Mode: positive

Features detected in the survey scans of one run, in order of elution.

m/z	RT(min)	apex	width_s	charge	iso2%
182.987	8.30	1.5e1	6	-	-
186.959	8.32	5.0e1	19	-	-
115.967	8.36	2.2e1	25	-	-
351.221	8.41	3.1e1	4	-	-
311.225	8.43	5.7e1	6	1	-
547.290	8.43	1.9e1	7	-	-
423.176	8.43	1.9e1	3	-	-
299.239	8.43	1.7e1	4	-	-
293.215	8.44	5.7e1	8	-	-
111.985	8.44	3.0e1	9	-	-
139.992	8.45	1.9e1	7	-	-
100.507	8.45	1.5e1	8	-	-
169.980	8.46	2.1e1	14	-	-
265.107	8.50	4.1e1	6	-	-
115.963	8.52	1.8e1	6	-	-
139.989	8.53	2.6e1	12	-	-
186.960	8.55	4.9e1	27	-	-
111.986	8.56	2.7e1	10	-	-
182.981	8.56	1.7e1	6	-	-
128.953	8.58	5.6e1	34	-	-
265.107	8.66	5.3e1	6	-	-
111.985	8.66	2.1e1	5	-	-
100.509	8.66	1.9e1	16	-	-
241.887	8.67	1.8e1	7	-	-
476.279	8.67	1.5e1	7	-	-
111.982	8.68	2.2e1	9	-	-
291.195	8.68	1.5e1	8	-	-
169.981	8.68	2.9e1	7	-	-
171.997	8.68	1.7e1	3	-	-
536.330	8.73	1.5e1	4	-	-
159.967	8.75	1.5e1	4	-	-
113.965	8.79	7.2e1	131	-	-
115.968	8.80	1.7e1	4	-	-
100.507	8.81	1.9e1	7	-	-
130.967	8.82	5.2e1	11	-	-
154.994	8.87	1.6e1	6	-	-
241.885	8.88	2.2e1	11	-	-
111.986	8.88	2.2e1	5	-	-
111.520	8.88	1.7e1	15	-	-
275.200	8.89	5.2e1	3	-	-
